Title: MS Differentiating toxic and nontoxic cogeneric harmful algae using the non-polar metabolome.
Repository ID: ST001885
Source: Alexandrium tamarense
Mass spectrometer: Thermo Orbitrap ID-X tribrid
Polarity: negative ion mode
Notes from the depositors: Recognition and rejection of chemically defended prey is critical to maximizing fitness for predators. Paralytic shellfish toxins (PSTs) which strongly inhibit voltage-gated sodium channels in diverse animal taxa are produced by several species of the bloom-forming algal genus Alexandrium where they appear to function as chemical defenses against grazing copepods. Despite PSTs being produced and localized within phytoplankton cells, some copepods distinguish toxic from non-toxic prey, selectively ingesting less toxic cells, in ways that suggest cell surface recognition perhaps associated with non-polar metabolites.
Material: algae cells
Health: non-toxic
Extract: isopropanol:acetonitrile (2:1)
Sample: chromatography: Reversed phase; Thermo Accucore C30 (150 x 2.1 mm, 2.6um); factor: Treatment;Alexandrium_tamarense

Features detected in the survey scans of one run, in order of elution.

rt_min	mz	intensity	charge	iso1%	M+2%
2.70	860.376	2.1e5	1	44	-
2.70	998.540	1.4e5	-	-	-
2.70	581.369	1.4e5	-	-	-
2.70	920.611	1.4e5	-	-	-
2.70	643.397	1.3e5	-	-	-
2.70	987.532	1.0e5	-	-	-
2.70	722.424	9.7e4	-	-	-
2.70	284.997	7.3e4	-	-	-
2.71	735.448	2.0e5	1	52	-
2.71	719.453	1.5e5	-	-	-
2.71	627.401	9.6e4	-	-	-
2.71	355.019	9.0e4	-	-	-
2.72	853.478	2.4e5	1	32	-
2.72	676.464	2.2e5	-	-	-
2.72	922.569	2.2e5	1	72	-
2.72	431.299	1.8e5	-	-	-
2.72	736.405	1.5e5	-	-	-
2.72	943.612	1.5e5	1	76	-
2.72	1012.929	1.2e5	-	-	-
2.72	345.104	8.6e4	-	-	-
2.73	481.354	4.5e5	1	38	-
2.73	433.333	4.3e5	-	-	-
2.73	668.511	4.1e5	1	38	-
2.73	836.532	4.1e5	1	66	-
2.73	1303.670	3.9e5	1	64	-
2.73	159.975	3.5e5	-	-	-
2.73	670.472	3.3e5	1	62	-
2.73	522.381	2.6e5	1	39	-
2.73	355.158	2.5e5	-	-	-
2.73	457.298	2.5e5	-	-	-
2.73	853.580	2.4e5	-	-	-
2.73	341.269	2.4e5	-	-	-
2.73	909.570	2.0e5	-	-	-
2.73	576.430	1.4e5	-	-	-
2.73	156.981	1.3e5	-	-	-
2.73	869.575	1.2e5	-	-	-
2.73	839.519	1.2e5	-	-	-
2.73	932.590	1.1e5	-	-	-
2.73	869.506	1.1e5	1	53	-
2.73	729.433	1.1e5	-	-	-
2.73	1165.617	9.6e4	-	-	-
2.73	898.554	9.4e4	-	-	-
2.73	373.010	9.3e4	-	-	-
2.73	1017.472	9.1e4	1	94	-
2.73	951.533	8.8e4	-	-	-
2.73	423.007	7.1e4	-	-	-
2.74	841.580	4.4e5	1	64	-
2.74	395.275	3.9e5	-	-	-
2.74	780.522	3.7e5	-	-	-
2.74	913.601	2.8e5	1	61	-
2.74	809.449	2.6e5	1	56	-
2.74	857.506	2.3e5	-	-	-
2.74	861.504	1.8e5	-	-	-
2.74	508.365	1.7e5	1	46	-
2.74	293.176	1.7e5	-	-	-
2.74	855.595	1.5e5	1	78	-
2.74	1212.916	1.4e5	-	-	-
2.74	854.564	1.2e5	-	-	-
2.74	859.577	1.2e5	-	-	-
2.74	927.617	1.0e5	-	-	-
2.74	936.606	9.5e4	-	-	-
2.74	716.459	9.0e4	-	-	-
2.74	213.015	8.9e4	-	-	-
2.74	323.013	8.7e4	-	-	-
2.74	989.548	8.3e4	-	-	-
2.75	637.386	3.2e5	1	60	-
2.75	757.467	2.8e5	-	-	-
2.75	1566.935	2.1e5	-	-	-
2.75	1023.224	1.6e5	-	-	-
2.75	1130.758	1.3e5	-	-	-
2.75	759.482	1.1e5	-	-	-
2.75	1143.633	9.9e4	-	-	-
2.75	507.222	3.7e5	-	-	-
2.75	851.564	1.4e5	-	-	-
2.75	695.391	9.2e4	-	-	-
2.76	202.993	1.9e5	-	-	-
2.76	683.428	1.8e5	-	-	-
2.76	805.915	1.6e5	-	-	-
2.76	824.313	1.5e5	-	-	-
2.76	663.365	9.0e4	-	-	-
2.77	1004.558	3.7e5	-	-	-
2.77	818.083	3.5e5	-	-	-
2.77	804.925	3.2e5	-	-	-
2.77	923.447	2.0e5	1	59	-
2.77	798.912	1.8e5	-	-	-
2.77	509.277	1.7e5	-	-	-
2.77	819.098	1.5e5	-	-	-
2.77	1567.901	1.3e5	-	-	-
2.77	1783.893	1.0e5	-	-	-
2.77	1569.907	8.2e4	-	-	-
2.78	765.440	2.1e5	-	-	-
2.78	273.187	1.7e5	-	-	-
2.78	1646.923	1.6e5	-	-	-
2.78	841.474	1.0e5	-	-	-
2.78	1539.910	7.6e4	-	-	-
2.78	356.999	7.1e4	-	-	-
2.79	682.526	4.1e5	1	44	-
2.79	623.453	3.8e5	1	34	-
2.79	697.407	2.3e5	1	66	-
2.79	928.449	1.7e5	-	-	-
